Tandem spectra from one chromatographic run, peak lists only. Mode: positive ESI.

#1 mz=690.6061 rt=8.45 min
Dominant [over 50%]: 332.2969; 381.3030
Intermediate [10 to 50%]: 184.0750; 333.2985; 382.3055
Minor [up to 10%]: 264.9277; 331.2764; 334.2679; 335.1564; 353.2344; 385.2449; 390.2887; 417.2750; 458.1605; 463.2909; 492.8911; 505.3671; 508.3108; 538.7904; 543.2111; 571.3841; 665.1973

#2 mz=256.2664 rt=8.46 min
Dominant [over 50%]: 129.9909; 216.9308
Intermediate [10 to 50%]: 98.0959; 110.0954; 158.9241; 185.1037; 188.9714; 199.9184; 205.0640; 216.9534; 217.9218; 218.9248; 226.1508; 234.9379; 238.1088; 238.2194; 240.1246; 252.9531; 254.1300
Minor [up to 10%]: 152.9647

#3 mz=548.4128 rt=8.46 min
Dominant [over 50%]: 376.3996
Intermediate [10 to 50%]: 111.1147; 155.0114; 165.0929; 207.0381; 208.2110; 254.1744; 264.2770; 292.9117; 340.2362; 341.3089; 377.4059; 394.4072; 395.4146; 425.2032; 443.0704; 459.2516; 465.3365; 474.3788; 478.2310; 530.3996; 546.4070

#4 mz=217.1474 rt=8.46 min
Dominant [over 50%]: 131.0054; 215.2594
Intermediate [10 to 50%]: 95.0838; 98.9750; 150.0228; 174.9759; 175.0417; 200.9214; 213.9271

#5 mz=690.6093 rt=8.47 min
Dominant [over 50%]: 184.0774; 381.3040
Intermediate [10 to 50%]: 176.0596; 184.0358; 226.9656; 240.9147; 252.2711; 257.2646; 262.9167; 280.9448; 288.9232; 321.2009; 325.1579; 332.2940; 334.2988; 379.2451; 382.3017; 393.3457; 398.8746; 405.7891; 422.8427; 488.8477

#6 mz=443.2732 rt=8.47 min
Dominant [over 50%]: 323.2314; 341.2368; 359.2499
Intermediate [10 to 50%]: 168.9863; 193.9890; 197.0919; 215.0988; 236.2331; 264.2705; 288.6898; 311.2950; 312.8912; 325.2081; 337.2071; 338.8757; 342.2419; 342.2485; 342.3651; 345.8575; 362.8650; 401.2954; 441.3838

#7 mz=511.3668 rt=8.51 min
Dominant [over 50%]: 511.3700
Intermediate [10 to 50%]: 181.0859; 360.2878
Minor [up to 10%]: 137.1342; 222.9211; 235.1301; 240.9209; 251.1501; 271.2657; 312.8841; 318.8653; 323.2300; 337.1888; 369.3078; 375.2482; 395.8085; 409.2241; 419.2449; 422.6626; 467.4683; 487.1287; 490.5300

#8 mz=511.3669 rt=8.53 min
Dominant [over 50%]: 511.3629
Intermediate [10 to 50%]: 122.0979; 123.0431; 220.9377; 237.1670; 247.0636; 256.0881; 284.3241; 313.2081; 315.1801; 325.1651; 352.3948; 357.2307; 379.9973; 381.3020; 382.3014; 395.8600; 403.7830; 404.7994; 425.2196; 466.2642; 492.2771

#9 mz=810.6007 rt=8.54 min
Dominant [over 50%]: 184.0757
Intermediate [10 to 50%]: 185.0784; 208.0003; 339.3118; 627.5474; 740.5472; 751.5318; 808.5895; 810.5978
Minor [up to 10%]: 120.9614; 146.9863; 173.0830; 361.2789; 452.3430; 482.4269; 528.2955; 542.8354; 627.5198; 634.8113; 645.7542; 768.3097; 807.5810

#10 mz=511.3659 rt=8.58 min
Dominant [over 50%]: 511.3662
Intermediate [10 to 50%]: 374.6894
Minor [up to 10%]: 121.0599; 147.1215; 283.6902; 288.9198; 300.8810; 309.8640; 337.2071; 342.8845; 349.2598; 374.8550; 383.4073; 397.2590; 403.8550; 412.8514; 419.2449; 430.8605; 461.2455; 489.8250; 492.5597; 509.3702

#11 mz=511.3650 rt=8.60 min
Dominant [over 50%]: 511.3643
Intermediate [10 to 50%]: 103.8468; 184.1465; 260.9487; 267.1318; 282.3175; 308.9083; 337.2181; 390.4814; 508.3287
Minor [up to 10%]: 195.0965; 247.8713; 309.8955; 342.8955; 359.7969; 402.8637; 403.1754; 431.1993; 444.4497; 464.3710; 488.8125; 509.3658

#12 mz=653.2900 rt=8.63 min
Dominant [over 50%]: 597.2257; 598.2278; 653.2911
Intermediate [10 to 50%]: 99.0265; 147.1094; 158.9627; 227.9592; 229.9678; 244.9784; 255.0223; 256.0339; 292.1254; 329.1053; 330.0881; 353.0040; 384.8466; 385.1639; 401.8936; 447.4000; 471.8200; 541.1612; 650.4491

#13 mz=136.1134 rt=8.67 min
Dominant [over 50%]: 121.0905; 136.1117
Intermediate [10 to 50%]: 94.0638; 105.0658; 106.0642; 107.0698; 118.0655; 119.0754; 120.0835; 122.0935; 134.0990
Minor [up to 10%]: 123.1005

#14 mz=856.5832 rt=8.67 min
Dominant [over 50%]: 184.0752; 856.5833
Intermediate [10 to 50%]: 852.6849; 854.6937; 854.7272
Minor [up to 10%]: 161.0184; 294.8872; 495.2710; 520.9066; 535.8563; 556.8385; 648.7516; 679.7716; 706.4236; 710.5184; 769.4852; 770.2748; 790.8193; 793.5976; 811.6000; 853.6776; 853.7104

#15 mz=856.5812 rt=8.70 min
Dominant [over 50%]: 184.0755
Intermediate [10 to 50%]: 185.0833; 389.2710; 446.9076; 617.3775; 645.3446; 731.4980; 790.5822; 791.5892; 820.7711; 842.6208; 852.1160; 852.7153; 853.6786; 854.7040; 856.5812
Minor [up to 10%]: 186.0825; 226.9549; 521.5108; 666.8357; 678.7187; 828.7900

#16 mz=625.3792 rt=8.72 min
Dominant [over 50%]: 264.2707; 502.5004
Intermediate [10 to 50%]: 97.0324; 138.0610; 140.1501; 204.0905; 226.9506; 256.2552; 265.2736; 266.2688; 484.8298; 520.5190; 521.5161; 535.3405; 540.9453; 544.3481; 616.3708; 616.8837; 617.3733; 617.4186; 618.4758; 622.0410

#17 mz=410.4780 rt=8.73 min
Dominant [over 50%]: 410.4750
Intermediate [10 to 50%]: 162.9434; 184.0776; 186.2237; 240.9178; 242.2867; 263.2524; 264.2641; 286.0179; 287.0083; 300.8845; 313.1975; 321.2224; 331.2185; 339.2203; 343.1867; 392.1939
Minor [up to 10%]: 319.2030; 338.2202; 341.2428; 343.1241; 408.4474

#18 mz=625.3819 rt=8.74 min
Dominant [over 50%]: 264.2713; 520.5063; 616.8828; 623.0444
Intermediate [10 to 50%]: 135.0100; 204.0877; 270.9904; 366.1494; 367.1463; 388.1253; 422.2740; 424.9365; 489.7546; 502.4711; 502.5016; 503.5046; 522.5567; 590.4167; 616.3845; 617.8799; 622.0298; 623.3059

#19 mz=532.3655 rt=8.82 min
Dominant [over 50%]: 329.2470; 532.3639
Intermediate [10 to 50%]: 107.9654; 172.0555; 220.9288; 262.9312; 290.9463; 308.9118; 330.2485; 330.9151; 342.2693; 347.2951; 353.9357; 397.2260; 441.2082; 441.8606; 447.0296; 463.3337; 465.2217; 475.4583; 494.8282; 529.3566

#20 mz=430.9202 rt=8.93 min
Dominant [over 50%]: 158.9674
Intermediate [10 to 50%]: 97.1050; 162.9511; 179.1468; 208.0932; 217.1674; 219.1045; 226.9552; 250.1230; 290.9055; 301.6928; 311.3055; 312.2930; 339.2311; 343.1941; 389.2239; 429.2715; 429.3165
Minor [up to 10%]: 139.9946; 286.1627

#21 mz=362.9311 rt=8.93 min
Dominant [over 50%]: 158.9675; 226.9546
Intermediate [10 to 50%]: 148.1153; 151.1486; 159.0647; 227.9682; 264.2641; 300.8810; 320.2813; 321.2972; 358.2131; 359.2573; 360.0574; 361.2669; 361.3804
Minor [up to 10%]: 228.9669; 358.2734

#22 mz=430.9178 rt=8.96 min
Dominant [over 50%]: 158.9667; 239.0495; 275.1737; 310.2810
Intermediate [10 to 50%]: 136.9339; 140.9617; 161.0336; 197.0836; 199.0077; 220.1013; 223.9117; 226.9596; 300.8845; 305.2256; 311.2844; 319.1995; 327.2280; 331.2221; 339.2275; 344.2014; 357.2307; 387.3024

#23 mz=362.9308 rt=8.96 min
Dominant [over 50%]: 137.0946; 158.9671; 226.9525; 277.1449; 279.1297; 320.2920; 328.2191
Intermediate [10 to 50%]: 90.9762; 164.1218; 171.0597; 227.9531; 228.2387; 282.2773; 295.3009; 300.8776; 316.8606; 321.2936; 328.8251; 359.7289; 360.3521; 361.2386

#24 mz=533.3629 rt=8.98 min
Dominant [over 50%]: 96.0460; 126.0537; 138.0539; 264.2655; 403.7790; 442.2790; 450.7914; 451.2854; 495.3048; 508.0281
Intermediate [10 to 50%]: 144.0694; 204.0958; 243.9453; 265.2757; 270.9839; 361.1837; 402.7879; 492.3787; 503.4926; 520.5195; 530.2368; 531.8116

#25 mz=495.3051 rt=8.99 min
Dominant [over 50%]: 495.3057
Intermediate [10 to 50%]: 158.9665; 362.8346; 382.3755
Minor [up to 10%]: 199.0610; 219.2046; 220.9381; 223.0906; 226.9447; 240.1184; 244.2655; 246.9291; 249.1105; 271.8987; 290.8886; 290.9225; 300.3013; 336.3708; 337.3716; 360.8887; 469.3721; 490.2656

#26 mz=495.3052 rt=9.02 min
Dominant [over 50%]: 495.3040
Intermediate [10 to 50%]: 198.1159; 242.9175; 493.3374
Minor [up to 10%]: 146.9839; 158.9611; 159.0245; 177.0830; 220.9406; 226.9492; 245.0967; 272.2959; 275.1704; 292.9049; 318.8014; 337.2144; 344.8441; 382.3611; 418.8294; 418.8742; 485.1190; 488.1967

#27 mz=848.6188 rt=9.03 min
Dominant [over 50%]: 184.0783; 506.4985; 507.4976
Intermediate [10 to 50%]: 250.2587; 346.3685; 346.9428; 461.2327; 488.4849; 489.4911; 506.9924; 508.5114; 607.2966; 648.3259; 714.4866; 757.6561; 781.6061; 783.5743; 787.5688; 791.5862; 792.5888; 830.6018; 845.5213

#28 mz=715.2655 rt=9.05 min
Dominant [over 50%]: 184.0760; 643.2987; 644.3071
Intermediate [10 to 50%]: 104.1106; 106.9524; 185.0821; 200.9552; 242.9299; 317.1830; 337.2739; 339.2898; 447.8926; 479.3371; 489.8823; 575.5161; 599.5089; 645.3184; 672.5886; 675.3374; 676.3373; 677.3402; 683.2421

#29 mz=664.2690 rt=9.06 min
Dominant [over 50%]: 621.3188; 622.3187
Intermediate [10 to 50%]: 226.9536; 271.2095; 278.9003; 335.1844; 337.1888; 391.8984; 446.9244; 482.8336; 509.1898; 509.2310; 509.8779; 518.8192; 561.1500; 565.2582; 566.2563; 567.2572; 623.3366; 643.3043; 661.5016; 662.2723

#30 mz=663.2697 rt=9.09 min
Dominant [over 50%]: 621.3163
Intermediate [10 to 50%]: 226.9476; 241.1959; 293.2081; 322.2504; 326.8864; 334.3044; 335.1848; 564.3462; 565.2508; 567.2338; 597.8290; 622.3165; 622.5683; 623.3326; 643.3025; 644.2963; 660.2754; 661.2748; 661.3531; 661.4606; 663.2656

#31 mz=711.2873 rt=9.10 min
Dominant [over 50%]: 643.2986
Intermediate [10 to 50%]: 146.9815; 186.0828; 195.0882; 221.0560; 226.9596; 237.1179; 249.1671; 368.8796; 369.9238; 376.3022; 376.8923; 448.8577; 480.8197; 496.7958; 582.8297; 644.3007; 645.2939; 655.4666; 662.3054; 685.2673; 708.5145

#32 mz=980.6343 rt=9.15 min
Dominant [over 50%]: 643.2948
Intermediate [10 to 50%]: 226.9487; 244.9192; 360.3308; 362.9284; 414.2679; 576.8632; 644.3014; 644.3775; 645.2938; 837.0148; 890.7356; 976.9639
Minor [up to 10%]: 363.2593; 401.9495; 781.5800; 797.6169; 840.5020; 842.5746; 842.6150; 843.4933; 858.5417

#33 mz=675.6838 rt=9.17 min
Dominant [over 50%]: 170.1629; 184.0735; 200.9558; 237.2528; 265.9676; 272.2237; 303.3069; 321.3150; 338.3436; 488.8301; 492.4727
Intermediate [10 to 50%]: 96.0800; 121.1014; 133.9875; 158.9668; 265.2615; 282.2907; 337.1125; 339.3472; 365.1432; 378.9234; 493.4214

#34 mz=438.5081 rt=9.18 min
Dominant [over 50%]: 438.5089
Minor [up to 10%]: 107.9716; 108.0854; 165.1611; 167.0258; 186.2210; 187.2213; 214.2569; 215.2507; 222.9063; 238.8864; 240.8962; 242.0590; 242.2844; 243.2969; 270.3217; 304.8954; 315.3426; 367.1615; 369.3078; 434.4289; 435.9401

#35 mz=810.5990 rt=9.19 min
Dominant [over 50%]: 184.0753; 208.0026
Intermediate [10 to 50%]: 226.9540; 227.9622; 337.2802; 341.3090; 362.2776; 362.3533; 362.9240; 605.5553; 606.5638; 625.5142; 626.5148; 627.5514; 628.5351; 740.5593; 742.5795; 749.5186; 750.5612; 751.5209; 808.5907; 810.5879

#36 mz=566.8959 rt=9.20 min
Dominant [over 50%]: 226.9530
Intermediate [10 to 50%]: 90.9781; 104.1066; 125.0046; 147.0636; 158.9651; 175.1128; 228.9579; 239.1203; 279.1264; 307.2037; 335.1382; 367.1615; 398.8831; 428.9170; 563.8593; 564.3746; 565.3315
Minor [up to 10%]: 184.0735; 323.1406; 481.2780; 527.3565

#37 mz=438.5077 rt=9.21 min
Dominant [over 50%]: 438.5088
Minor [up to 10%]: 166.9435; 168.0175; 186.2222; 214.2539; 215.2527; 216.2621; 227.1426; 242.2832; 243.2836; 265.9621; 270.3214; 278.1663; 282.9431; 307.1409; 322.8580; 367.1920; 369.2925; 376.8884; 413.1669; 422.8263; 428.8140

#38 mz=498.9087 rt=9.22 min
Dominant [over 50%]: 158.9650; 226.9536
Intermediate [10 to 50%]: 159.9670; 160.9780; 172.1129; 180.0536; 205.0897; 223.0965; 227.8991; 250.8916; 256.2569; 283.1106; 290.1288; 322.8755; 390.8511; 443.3176; 476.1703; 497.2395; 497.3593
Minor [up to 10%]: 125.0981; 159.0421; 300.8845

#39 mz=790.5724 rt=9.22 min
Dominant [over 50%]: 184.0756
Intermediate [10 to 50%]: 226.9507; 605.5563; 606.5648; 731.5059; 788.6328; 790.5734
Minor [up to 10%]: 135.0040; 137.1319; 185.0415; 263.2363; 313.0672; 323.2980; 341.3131; 361.2593; 559.5247; 603.5372; 608.5331; 627.5364; 630.9462; 653.2709; 787.6064

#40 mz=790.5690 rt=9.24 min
Dominant [over 50%]: 184.0746
Intermediate [10 to 50%]: 185.0779; 603.5383; 604.5493; 605.5559; 606.5506; 731.5101; 732.5266; 788.6227
Minor [up to 10%]: 226.9566; 243.9453; 267.2698; 339.3008; 352.2970; 361.2669; 405.9134; 607.5618; 733.5233; 735.5490; 766.5455; 787.5891; 788.6716

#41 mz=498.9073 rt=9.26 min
Dominant [over 50%]: 158.9652; 226.9546
Intermediate [10 to 50%]: 90.9756; 121.0599; 218.0834; 227.9609; 228.0313; 237.1179; 275.1506; 292.1322; 300.8914; 301.9072; 322.8731; 325.6856; 352.2118; 390.8865; 439.2415; 441.3002; 453.8384; 496.5696

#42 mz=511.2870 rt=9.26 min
Dominant [over 50%]: 142.9405
Intermediate [10 to 50%]: 129.9909; 132.9850; 133.0952; 143.9404; 194.0915; 240.9147; 254.2900; 258.2845; 264.2803; 268.0466; 280.1381; 283.3148; 330.8890; 338.3850; 349.1631; 365.1660; 386.8912; 404.8035; 467.1757; 492.5513; 508.5037

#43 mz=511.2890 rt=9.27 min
Dominant [over 50%]: 142.9394
Intermediate [10 to 50%]: 116.0094; 133.0860; 136.1153; 144.9329; 160.9502; 195.1021; 200.9440; 202.9888; 240.2757; 254.2823; 255.3020; 258.2775; 262.8991; 282.3141; 308.9062; 312.8912; 373.1615; 389.1886; 443.3428; 492.5565; 494.5626

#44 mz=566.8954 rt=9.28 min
Dominant [over 50%]: 226.9551
Intermediate [10 to 50%]: 90.9762; 104.1081; 135.0817; 142.9440; 158.9684; 222.9122; 285.1468; 294.9453; 296.8453; 322.8795; 389.2592; 433.2723; 489.3891; 545.3283
Minor [up to 10%]: 145.9242; 184.0742; 228.1876; 309.1182; 314.8833; 430.8523; 554.3536

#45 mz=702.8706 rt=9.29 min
Dominant [over 50%]: 226.9537; 362.9297
Intermediate [10 to 50%]: 158.9668; 165.0946; 216.9329; 226.9986; 228.8735; 252.8783; 261.2671; 294.9456; 339.3045; 340.3023; 382.8853; 439.5043; 494.8282; 501.4972; 518.8781; 544.8683; 550.7888; 556.8586; 563.5471; 654.8386

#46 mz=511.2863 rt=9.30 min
Dominant [over 50%]: 142.9410
Intermediate [10 to 50%]: 144.9330; 158.9643; 160.9553; 161.1371; 254.2918; 315.8482; 420.2561; 465.2849
Minor [up to 10%]: 123.1115; 201.1443; 221.1951; 222.9241; 259.2828; 282.3189; 307.8843; 309.1287; 315.8058; 351.8346; 378.8692; 400.8450; 492.5597

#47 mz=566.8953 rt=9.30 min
Dominant [over 50%]: 158.9659; 226.9549
Intermediate [10 to 50%]: 158.9132; 159.9670; 172.1103; 208.0932; 230.9346; 246.9072; 276.1617; 285.2813; 293.1672; 322.8687; 358.9066; 362.2814; 372.1665; 505.4476; 532.3699; 532.8522
Minor [up to 10%]: 228.9518; 390.8511; 422.3640; 501.2639

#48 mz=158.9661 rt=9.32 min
Dominant [over 50%]: 146.0838
Intermediate [10 to 50%]: 118.0661; 145.0764; 157.1004

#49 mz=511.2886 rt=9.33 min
Dominant [over 50%]: 142.9392
Intermediate [10 to 50%]: 135.0008; 156.1838; 226.9536; 237.1149; 240.9271; 254.2859; 256.3111; 258.1049; 258.2871; 259.2764; 273.1274; 281.2918; 302.8866; 366.4145; 401.0084; 425.3468; 451.4714; 492.5460; 493.5572; 509.2625; 509.3253

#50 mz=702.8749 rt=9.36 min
Dominant [over 50%]: 226.9552
Intermediate [10 to 50%]: 168.1491; 179.0589; 184.0751; 264.2750; 283.2948; 289.9322; 294.9360; 311.1475; 336.9185; 337.2766; 339.2869; 362.9319; 363.9386; 371.1152; 393.2983; 414.2801; 416.2308; 424.8175; 436.3349; 501.2193; 520.5165

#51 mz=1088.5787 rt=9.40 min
Dominant [over 50%]: 884.6167; 885.6143
Intermediate [10 to 50%]: 158.9643; 307.1618; 471.2323; 474.9594; 530.8603; 725.5569; 751.4839; 884.7397; 906.6041; 907.5877; 943.7045; 952.5773; 952.6130; 953.9728; 959.4452; 974.6121; 974.7568; 999.8386; 1042.5775; 1043.5645

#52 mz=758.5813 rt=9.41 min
Dominant [over 50%]: 184.0751
Intermediate [10 to 50%]: 166.0524; 185.0798; 200.9546; 697.5083
Minor [up to 10%]: 146.9888; 158.9668; 168.0665; 179.0456; 226.9577; 255.1367; 274.1480; 305.1769; 337.2766; 402.3287; 419.3672; 448.8450; 461.8527; 570.4283; 572.4814; 616.6162; 755.4391

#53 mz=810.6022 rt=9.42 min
Dominant [over 50%]: 184.0755
Intermediate [10 to 50%]: 336.9404; 752.5536; 810.6039
Minor [up to 10%]: 183.2132; 208.0011; 208.9986; 215.9637; 226.9527; 401.9535; 404.9240; 432.8623; 540.9036; 561.8008; 625.5189; 686.8207; 711.6169; 748.0018; 749.5405; 751.5209; 754.5477; 808.6217

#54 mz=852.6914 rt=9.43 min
Dominant [over 50%]: 184.0751
Intermediate [10 to 50%]: 185.0786; 312.1664; 392.2689; 398.8712; 435.3170; 439.2957; 441.3044; 447.9037; 462.4046; 515.9085; 582.8771; 593.3315; 599.5284; 602.8369; 667.6155; 694.8187; 740.5825; 776.8008; 791.6223; 808.0264; 850.5598

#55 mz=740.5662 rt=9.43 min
Dominant [over 50%]: 184.0744; 740.5735
Intermediate [10 to 50%]: 146.9892; 153.0533; 184.9819; 185.0794; 200.9581; 226.9506; 243.9360; 265.9718; 297.0339; 336.9326; 398.9069; 467.8686; 520.8112; 535.5032; 537.5438; 546.5187; 557.4950; 594.7964; 681.4788; 682.4951

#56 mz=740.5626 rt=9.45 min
Dominant [over 50%]: 184.0746; 681.4969
Intermediate [10 to 50%]: 146.9813; 159.0722; 164.0122; 184.1114; 185.0764; 226.9525; 227.1876; 270.9832; 310.9124; 336.9334; 398.8831; 402.3207; 408.2865; 430.9195; 493.8990; 500.8362; 585.5378; 682.4850; 700.2852; 738.4041

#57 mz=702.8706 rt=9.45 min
Dominant [over 50%]: 226.9539; 362.9353
Intermediate [10 to 50%]: 111.1148; 149.1392; 158.9636; 184.0749; 227.9592; 242.9237; 243.1688; 264.2673; 294.9377; 313.2904; 339.2927; 362.9249; 416.8929; 420.3826; 430.9252; 431.9353; 438.5077; 518.4702; 565.3915; 567.8170

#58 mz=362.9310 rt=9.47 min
Dominant [over 50%]: 158.9655; 226.9562; 361.1912
Intermediate [10 to 50%]: 90.9819; 159.9696; 160.1181; 224.9433; 227.2536; 240.0537; 242.7748; 295.1025; 301.8968; 355.4012; 360.3218; 361.2215; 361.2669
Minor [up to 10%]: 160.1609; 334.1406

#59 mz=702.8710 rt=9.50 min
Dominant [over 50%]: 226.9537
Intermediate [10 to 50%]: 226.8817; 228.9625; 263.2686; 294.9414; 362.9235; 364.2576; 381.3020; 430.9230; 433.8524; 453.8426; 496.2858; 510.8041; 516.4705; 535.8057; 544.8822; 563.5359; 571.8361; 640.4842; 641.4906; 641.5331; 700.5275

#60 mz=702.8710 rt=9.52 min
Dominant [over 50%]: 226.9539
Intermediate [10 to 50%]: 90.9781; 150.1276; 158.9647; 184.0755; 239.1295; 294.9394; 339.2898; 362.9305; 430.9161; 436.4513; 497.2883; 564.5495; 594.2869; 697.5282; 699.5475; 700.8594
Minor [up to 10%]: 364.9568; 516.4800; 615.4653; 619.3818; 699.5007

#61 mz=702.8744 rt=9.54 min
Dominant [over 50%]: 226.9519
Intermediate [10 to 50%]: 113.1357; 148.0063; 158.9643; 183.0812; 265.2453; 280.2747; 294.9439; 299.0301; 339.2879; 341.1693; 362.9268; 366.2773; 458.8434; 517.4873; 540.7601; 542.5156; 571.8837; 576.7438; 598.8269; 614.4486; 641.5130

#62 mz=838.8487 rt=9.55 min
Dominant [over 50%]: 184.0736; 362.9317; 430.9227; 441.2994; 836.6199
Intermediate [10 to 50%]: 104.1059; 146.9863; 207.9985; 226.9566; 280.9048; 434.9102; 442.3138; 497.9320; 566.8926; 575.7930; 639.4731; 699.5533; 739.7513; 748.4809; 768.6024; 770.6228; 776.5944

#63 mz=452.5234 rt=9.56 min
Dominant [over 50%]: 452.5233
Minor [up to 10%]: 158.9618; 214.2561; 230.9285; 231.0646; 242.2894; 243.2899; 259.1322; 265.1448; 266.8066; 267.0375; 270.3225; 297.8645; 300.8914; 301.1400; 329.2402; 371.2034; 414.1262; 420.3377; 449.1866

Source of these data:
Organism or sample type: Homo sapiens
MS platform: maXis
Preparation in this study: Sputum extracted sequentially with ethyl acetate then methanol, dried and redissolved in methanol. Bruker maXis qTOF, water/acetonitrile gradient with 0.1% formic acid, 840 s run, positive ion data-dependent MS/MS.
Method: Bruker maXis qTOF, positive mode, LC-MS/MS
Material: sputum
Extract: ethyl acetate then methanol
Clinical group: cystic fibrosis
Data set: CF Sputum Samples Exacerbation Longitudinal
Keywords: cystic fibrosis, sputum
